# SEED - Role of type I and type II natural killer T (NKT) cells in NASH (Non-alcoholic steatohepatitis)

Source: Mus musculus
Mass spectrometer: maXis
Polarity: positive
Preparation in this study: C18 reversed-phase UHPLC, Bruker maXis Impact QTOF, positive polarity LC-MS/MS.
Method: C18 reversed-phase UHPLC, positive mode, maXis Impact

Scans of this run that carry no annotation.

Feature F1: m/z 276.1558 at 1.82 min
m/z, INTENSITY (%)
86.0969, 10
132.1040, 6
136.0770, 9
143.1160, 11
169.9340, 7
189.1220, 5
198.9298, 11
201.9230, 6
216.9410, 16
234.9512, 100
235.9514, 10
236.9529, 6
252.9611, 22
259.1414, 10

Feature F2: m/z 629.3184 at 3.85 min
m/z, INTENSITY (%)
86.0942, 31
120.0769, 100
121.0803, 19
129.0980, 19
136.0705, 20
147.1083, 27
169.1283, 37
197.1223, 32
215.1311, 15
235.1010, 26
245.0693, 18
263.0933, 18
343.2244, 90
344.2296, 18
360.0930, 19
378.1172, 32
507.1552, 24
539.3389, 50

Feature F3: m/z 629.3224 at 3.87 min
m/z, INTENSITY (%)
86.0944, 38
120.0763, 100
121.0794, 16
129.0976, 23
136.0719, 30
147.1079, 23
169.1275, 34
187.1388, 16
197.1227, 42
215.1318, 18
229.1463, 15
235.0997, 21
343.2237, 75
344.2275, 18
360.0921, 17
378.1181, 23
507.1589, 15
539.3374, 32

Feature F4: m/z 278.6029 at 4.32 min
m/z, INTENSITY (%)
145.0285, 49
146.0349, 10
149.0606, 11
177.0558, 100
178.0586, 10
208.0034, 10
219.0001, 16
234.9511, 19
235.0171, 12
235.9573, 10
236.0012, 15
237.0077, 29
240.0812, 31
249.0833, 18
253.0296, 30
254.0110, 28
255.0182, 28
268.0500, 16

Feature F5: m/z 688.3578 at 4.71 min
m/z, INTENSITY (%)
84.0830, 7
86.0961, 25
110.0728, 13
120.0819, 15
129.1029, 15
130.0884, 9
147.1157, 9
159.0932, 100
201.1254, 62
202.1264, 11
229.1190, 18
258.1468, 9
275.1754, 8
285.0872, 7
302.1181, 14
328.1884, 12
503.2836, 9
565.7875, 10

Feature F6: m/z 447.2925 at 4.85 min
m/z, INTENSITY (%)
86.0967, 4
165.0928, 2
285.1895, 4
445.2686, 3
447.2961, 100

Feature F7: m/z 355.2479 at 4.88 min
m/z, INTENSITY (%)
353.2287, 4
355.2497, 100

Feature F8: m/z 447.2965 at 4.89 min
m/z, INTENSITY (%)
86.0963, 2
95.0864, 2
163.1125, 2
173.1329, 3
371.2164, 3
445.2319, 3
445.2711, 3
447.2954, 100

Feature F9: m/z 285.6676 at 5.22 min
m/z, INTENSITY (%)
95.0858, 12
105.0709, 11
107.0856, 10
157.1013, 9
159.1186, 17
183.0868, 10
196.1002, 13
197.1097, 10
200.1157, 17
205.1060, 13
206.1153, 37
214.1143, 15
215.1221, 58
223.1203, 11
224.1261, 100
232.1227, 12
233.1326, 40
269.1106, 10

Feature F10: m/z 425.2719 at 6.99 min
m/z, INTENSITY (%)
161.1322, 4
337.2162, 4
355.2199, 5
425.2729, 100

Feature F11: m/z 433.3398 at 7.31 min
m/z, INTENSITY (%)
109.1038, 4
133.1022, 4
145.0999, 12
147.1194, 14
159.1193, 11
161.1375, 7
169.0296, 5
173.1329, 10
187.1491, 4
255.2161, 100
256.2186, 21
273.2254, 68
274.2288, 13
358.2917, 4
415.3242, 14
416.3297, 5
433.3405, 7

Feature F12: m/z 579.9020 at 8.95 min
m/z, INTENSITY (%)
87.0459, 100
145.0873, 41
203.1343, 38
559.3832, 35

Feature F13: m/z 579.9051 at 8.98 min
m/z, INTENSITY (%)
87.0461, 100
117.0965, 17
158.9692, 22
559.3711, 33

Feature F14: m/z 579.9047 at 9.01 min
m/z, INTENSITY (%)
87.0458, 100
145.0898, 18
559.3799, 23
559.8811, 29

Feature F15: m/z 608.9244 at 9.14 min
m/z, INTENSITY (%)
87.0464, 100
175.1351, 11
261.1717, 9
399.2509, 7
588.4005, 10

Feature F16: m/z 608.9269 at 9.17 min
m/z, INTENSITY (%)
87.0456, 100
88.0527, 6
117.0936, 9
145.0878, 7
184.8941, 5
203.1347, 10
261.1767, 6
309.2863, 6
341.1992, 5
417.2496, 7
533.3359, 7
588.4058, 23
588.9030, 14
592.3937, 6
607.3041, 22

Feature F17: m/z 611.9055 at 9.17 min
m/z, INTENSITY (%)
87.0456, 43
200.9584, 4
203.1278, 5
261.1776, 5
311.2997, 4
533.3361, 6
588.4002, 8
588.9103, 12
611.9061, 100

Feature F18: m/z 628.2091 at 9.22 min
m/z, INTENSITY (%)
91.0597, 13
167.0580, 14
223.0695, 78
224.0700, 12
225.0497, 34
281.0584, 11
285.0156, 48
297.0914, 15
299.0685, 69
300.0694, 14
301.0681, 14
355.0793, 100
356.0782, 46
357.0772, 22
359.0389, 26
360.0403, 11
371.1091, 29
429.0986, 13

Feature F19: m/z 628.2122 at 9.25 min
m/z, INTENSITY (%)
149.0497, 9
167.0587, 9
223.0687, 73
224.0704, 12
225.0481, 36
281.0585, 8
285.0164, 44
286.0171, 9
299.0686, 68
300.0694, 16
301.0671, 10
355.0789, 100
356.0792, 36
357.0772, 14
359.0375, 22
361.0346, 8
371.1091, 16
372.1128, 10

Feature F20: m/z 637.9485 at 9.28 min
m/z, INTENSITY (%)
87.0460, 100
145.0867, 10
617.4227, 12
635.1630, 30
636.1677, 19

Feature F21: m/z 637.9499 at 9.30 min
m/z, INTENSITY (%)
87.0466, 100
117.0957, 8
158.9673, 7
175.1396, 7
203.1344, 14
233.1809, 10
341.2031, 8
476.3002, 7
617.4275, 17
617.9309, 20
635.1745, 8

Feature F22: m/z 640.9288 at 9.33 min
m/z, INTENSITY (%)
87.0473, 34
88.0499, 2
145.0898, 3
203.1300, 4
261.1791, 3
341.1981, 5
359.2153, 2
360.2173, 3
475.3074, 2
617.4213, 11
617.9311, 6
640.9297, 100

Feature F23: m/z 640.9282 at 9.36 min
m/z, INTENSITY (%)
87.0472, 21
145.0909, 4
203.1309, 7
310.3185, 4
341.1977, 4
533.3453, 4
573.3758, 4
617.4231, 15
617.9327, 13
640.9291, 100

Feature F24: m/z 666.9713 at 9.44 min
m/z, INTENSITY (%)
87.0466, 100
203.1351, 16
233.1840, 11

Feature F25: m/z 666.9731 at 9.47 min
m/z, INTENSITY (%)
87.0470, 100
88.0493, 12
117.0927, 11
145.0894, 19
157.1250, 8
175.1390, 17
184.8948, 9
203.1327, 47
204.1427, 9
226.9581, 16
233.1796, 10
515.3323, 8
591.3823, 8
646.4463, 19
646.9485, 17

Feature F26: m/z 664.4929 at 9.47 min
m/z, INTENSITY (%)
87.0468, 100
117.0941, 14
145.0882, 8
175.1351, 7
200.1272, 6
203.1346, 14
261.1797, 10
417.2526, 6
646.4556, 6

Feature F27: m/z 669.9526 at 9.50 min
m/z, INTENSITY (%)
87.0464, 31
88.0507, 2
145.0904, 3
203.1328, 5
226.9616, 2
261.1779, 3
341.1955, 3
399.2422, 2
417.2593, 3
475.3004, 3
533.3419, 4
646.4437, 7
646.9528, 5
647.4453, 2
647.9525, 2
649.4289, 2
669.9525, 100

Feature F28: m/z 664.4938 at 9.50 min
m/z, INTENSITY (%)
87.0458, 100
99.0852, 13
117.0938, 22
145.0908, 12
157.1259, 9
175.1357, 14
203.1313, 22
261.1747, 12
341.2006, 11
359.2164, 9
399.2408, 9
417.2658, 14
475.2950, 8
533.3459, 14
646.4365, 7
649.4312, 13

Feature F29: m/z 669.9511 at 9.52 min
m/z, INTENSITY (%)
81.0321, 4
87.0456, 34
117.0932, 2
145.0895, 4
200.1288, 5
203.1371, 4
226.9576, 3
261.1762, 2
417.2581, 4
457.2953, 3
475.2971, 5
533.3378, 3
591.3906, 3
646.4509, 10
646.9514, 7
647.4525, 2
649.4164, 3
669.9510, 100

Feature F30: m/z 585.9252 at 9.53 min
m/z, INTENSITY (%)
157.1264, 88
565.3969, 52
565.9132, 66
582.3824, 39
582.8862, 100
583.3794, 74
583.4874, 45

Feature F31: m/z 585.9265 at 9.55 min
m/z, INTENSITY (%)
117.0954, 34
157.1288, 45
215.1713, 35
243.9510, 30
565.3957, 38
565.8990, 48
582.3822, 37
582.8875, 100
583.3871, 45
583.4905, 88

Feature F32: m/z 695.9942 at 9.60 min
m/z, INTENSITY (%)
87.0465, 100
117.0910, 16
158.9646, 15
203.1351, 34
226.9571, 11
233.1811, 10
417.2586, 16
675.4738, 14
693.4620, 11

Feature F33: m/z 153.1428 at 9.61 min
m/z, INTENSITY (%)
96.0843, 15
111.0955, 4
125.1101, 13
153.1423, 100

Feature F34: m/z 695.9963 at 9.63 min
m/z, INTENSITY (%)
81.0335, 8
87.0466, 100
88.0500, 6
99.0836, 9
117.0923, 13
145.0903, 9
158.9688, 5
175.1366, 14
200.1280, 12
203.1336, 31
226.9563, 7
261.1820, 7
341.2019, 5
417.2553, 8
591.3848, 7
675.4738, 19
675.9682, 12
676.4602, 6

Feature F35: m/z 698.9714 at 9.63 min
m/z, INTENSITY (%)
81.0327, 2
87.0472, 31
184.0792, 4
200.1265, 2
203.1343, 11
226.9600, 2
261.1794, 2
341.2034, 3
359.2140, 2
417.2578, 5
475.3044, 2
533.3462, 2
591.4025, 2
650.4435, 2
675.4733, 5
675.9714, 4
676.4680, 2
698.9745, 100

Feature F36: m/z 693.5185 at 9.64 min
m/z, INTENSITY (%)
87.0470, 100
117.0943, 9
145.0892, 5
175.1389, 14
200.1267, 8
203.1320, 22
204.1378, 7
233.1828, 8
261.1763, 6
341.1994, 6
400.2491, 6
417.2608, 8
457.2903, 6
591.3844, 5
675.4696, 16
675.9762, 10
690.4662, 6
691.4828, 17

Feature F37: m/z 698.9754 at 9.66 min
m/z, INTENSITY (%)
87.0467, 32
88.0501, 2
145.0914, 4
184.0790, 7
200.1315, 3
203.1326, 6
229.1521, 2
319.2296, 2
341.2062, 2
359.2125, 2
417.2604, 4
475.2997, 2
533.3442, 2
591.3807, 3
675.4748, 7
675.9688, 5
676.4661, 2
698.9745, 100

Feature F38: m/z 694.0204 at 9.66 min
m/z, INTENSITY (%)
81.0338, 7
87.0464, 100
88.0511, 10
117.0942, 12
175.1373, 17
200.1258, 11
203.1321, 22
226.9567, 9
261.1766, 9
341.2013, 6
359.2142, 7
417.2632, 11
475.2964, 9
533.3558, 11
675.4656, 12
675.9776, 8
691.4763, 14
692.4851, 10

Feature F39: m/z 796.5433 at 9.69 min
m/z, INTENSITY (%)
107.0884, 4
125.0997, 15
143.0743, 6
167.1108, 16
181.1271, 56
182.1309, 9
185.1223, 27
186.1265, 4
199.1384, 100
200.1424, 15
313.2842, 6
365.2406, 7
383.2545, 20
384.2581, 6
397.2684, 10
793.5193, 12
794.5188, 4
796.5431, 73

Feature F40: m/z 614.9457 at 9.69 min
m/z, INTENSITY (%)
99.0831, 22
117.0958, 23
157.1244, 64
158.1307, 21
175.1378, 22
344.8176, 27
362.8333, 22
429.2941, 21
444.7933, 27
594.4254, 39
594.9244, 37
611.4102, 53
611.9112, 100
612.4126, 35
612.7602, 21
612.9167, 28

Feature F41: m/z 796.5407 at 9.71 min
m/z, INTENSITY (%)
107.0876, 3
111.0821, 5
125.0999, 20
143.0740, 9
167.1116, 23
181.1271, 70
182.1313, 8
185.1221, 31
199.1384, 100
200.1419, 15
313.2830, 10
365.2384, 5
383.2523, 19
384.2593, 5
397.2693, 8
793.5102, 9
794.5198, 5
796.5428, 68

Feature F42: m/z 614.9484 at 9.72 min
m/z, INTENSITY (%)
87.0457, 19
99.0847, 18
157.1271, 100
215.1689, 21
371.2525, 28
444.7840, 23
594.4151, 35
594.9283, 24
611.4039, 39
611.9073, 61
612.4117, 27
613.3615, 18

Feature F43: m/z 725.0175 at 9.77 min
m/z, INTENSITY (%)
81.0326, 12
87.0465, 100
117.0970, 8
145.0899, 13
175.1371, 16
200.1276, 10
203.1333, 31
233.1790, 9
261.1802, 8
341.2014, 7
399.2465, 7
417.2580, 14
438.3056, 6
475.3050, 9
649.4357, 6
704.4913, 8
704.9868, 7
707.4846, 6

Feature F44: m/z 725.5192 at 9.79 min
m/z, INTENSITY (%)
87.0465, 100
117.0953, 17
145.0893, 8
175.1382, 9
200.1291, 6
203.1331, 26
229.1509, 5
233.1841, 9
261.1798, 9
319.2233, 7
399.2442, 5
417.2561, 6
649.4302, 5
704.5020, 12
705.0062, 7
705.9967, 5
707.4821, 5
725.5171, 17

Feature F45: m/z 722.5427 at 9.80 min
m/z, INTENSITY (%)
87.0467, 100
117.0942, 25
145.0921, 8
175.1372, 17
197.1209, 5
200.1267, 14
203.1322, 32
226.9580, 7
233.1806, 10
255.1678, 5
261.1786, 20
291.2298, 5
341.2028, 7
475.2970, 8
533.3433, 6
591.3931, 7
649.4322, 5
704.4979, 8

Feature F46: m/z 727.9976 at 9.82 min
m/z, INTENSITY (%)
87.0467, 34
145.0895, 3
200.1279, 3
203.1339, 9
261.1772, 4
341.2003, 3
417.2595, 4
475.2975, 2
649.4356, 3
704.4907, 8
704.9964, 3
705.4884, 4
724.8336, 5
725.1680, 6
725.5144, 11
725.8453, 7
726.1874, 4
727.9966, 100

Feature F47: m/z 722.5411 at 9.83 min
m/z, INTENSITY (%)
87.0463, 100
99.0818, 7
117.0953, 25
145.0911, 9
157.1309, 7
175.1387, 10
200.1267, 13
203.1330, 32
229.1478, 11
233.1808, 11
261.1782, 11
319.2256, 8
341.1972, 7
417.2573, 11
475.2973, 12
515.3347, 6
591.3939, 6
704.4908, 8

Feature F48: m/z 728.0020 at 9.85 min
m/z, INTENSITY (%)
87.0461, 34
99.0835, 3
145.0914, 3
203.1361, 9
261.1788, 3
341.2035, 3
417.2560, 4
533.3483, 3
591.3965, 3
704.4999, 8
704.9960, 6
707.4807, 3
724.8420, 10
725.1781, 9
725.5198, 11
725.8589, 10
726.1880, 8
727.9996, 100

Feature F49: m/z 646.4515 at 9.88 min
m/z, INTENSITY (%)
90.9812, 5
99.0854, 3
133.0921, 3
157.1277, 14
184.8889, 3
215.1730, 4
226.9608, 3
371.2540, 5
623.4468, 6
623.9558, 4
646.4494, 100

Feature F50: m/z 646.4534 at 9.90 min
m/z, INTENSITY (%)
157.1285, 18
177.1191, 3
206.1514, 3
215.1671, 3
226.9554, 3
429.3011, 3
623.4459, 9
643.5167, 4
646.4506, 100

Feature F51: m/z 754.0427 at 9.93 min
m/z, INTENSITY (%)
87.0464, 100
88.0497, 8
117.0923, 16
200.1272, 19
203.1347, 28
216.9316, 7
226.9591, 9
261.1756, 16
417.2604, 8
733.5145, 14
734.0154, 10
751.5229, 8
752.1959, 7

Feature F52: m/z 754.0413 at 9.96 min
m/z, INTENSITY (%)
87.0463, 100
88.0506, 8
117.0939, 14
145.0916, 14
175.1399, 8
200.1271, 15
203.1336, 34
204.1376, 4
229.1484, 8
233.1800, 8
258.1728, 6
261.1747, 8
319.2202, 6
341.2013, 7
475.3078, 5
533.3495, 9
733.5057, 6
734.0167, 9

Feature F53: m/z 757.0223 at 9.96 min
m/z, INTENSITY (%)
87.0467, 24
175.1380, 2
200.1288, 6
203.1344, 6
226.9556, 2
229.1511, 2
261.1777, 3
341.2033, 2
399.2466, 2
417.2535, 3
457.2903, 2
475.3024, 3
533.3542, 2
727.4926, 2
733.5129, 6
734.0167, 2
754.0476, 2
757.0200, 100

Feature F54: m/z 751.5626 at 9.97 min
m/z, INTENSITY (%)
87.0468, 100
99.0825, 6
117.0949, 11
145.0912, 10
175.1393, 10
200.1272, 15
203.1345, 29
229.1477, 6
233.1830, 9
258.1736, 5
261.1766, 12
319.2211, 6
341.2024, 6
417.2606, 6
475.3007, 6
591.3926, 6
725.8588, 7
748.5139, 7

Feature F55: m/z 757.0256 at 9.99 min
m/z, INTENSITY (%)
87.0468, 28
88.0494, 2
145.0904, 4
200.1284, 5
203.1343, 11
229.1514, 3
261.1790, 3
319.2224, 2
359.2164, 2
399.2496, 2
417.2646, 4
475.2977, 2
533.3453, 2
733.5180, 3
734.0146, 3
734.5195, 3
754.0448, 2
757.0211, 100

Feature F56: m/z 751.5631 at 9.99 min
m/z, INTENSITY (%)
81.0329, 8
87.0471, 100
117.0943, 10
145.0903, 19
175.1395, 13
200.1244, 12
203.1337, 32
216.9290, 7
226.9583, 9
233.1846, 8
258.1734, 6
261.1794, 17
319.2254, 7
417.2586, 11
475.2994, 8
707.4850, 7
725.8495, 7
748.5227, 7

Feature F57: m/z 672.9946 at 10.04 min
m/z, INTENSITY (%)
87.0474, 19
99.0842, 33
117.0941, 16
157.1276, 63
158.1308, 14
175.1402, 13
206.1468, 17
215.1709, 19
233.1833, 15
281.2715, 14
352.8507, 19
429.3008, 16
652.9714, 15
669.3563, 15
669.4515, 94
669.9515, 100
670.4601, 30
670.9536, 18

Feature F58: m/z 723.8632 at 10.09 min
m/z, INTENSITY (%)
87.0475, 100
117.0951, 32
118.0976, 12
157.1277, 16
175.1402, 18
203.1331, 21
215.1548, 12
226.9560, 19
233.1814, 17
261.1743, 12
389.2654, 14
438.3037, 28
447.3083, 19
467.3249, 19
467.8282, 14
505.3519, 20
563.3956, 16
721.6224, 29

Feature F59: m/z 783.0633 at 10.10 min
m/z, INTENSITY (%)
87.0467, 100
117.0937, 14
145.0904, 7
175.1398, 13
200.1255, 8
203.1344, 22
233.1839, 7
258.1730, 5
261.1772, 5
319.2238, 8
341.2063, 9
417.2599, 11
650.4308, 5
725.5372, 6
762.5401, 8
779.5482, 5
780.0508, 5
781.5258, 6

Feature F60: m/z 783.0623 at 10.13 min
m/z, INTENSITY (%)
87.0469, 100
88.0521, 6
117.0942, 14
145.0912, 11
175.1395, 9
200.1284, 9
203.1344, 35
229.1505, 11
233.1826, 11
261.1772, 12
319.2241, 8
341.2051, 7
399.2427, 7
417.2682, 6
475.2996, 6
533.3516, 9
725.8424, 5
783.0596, 6
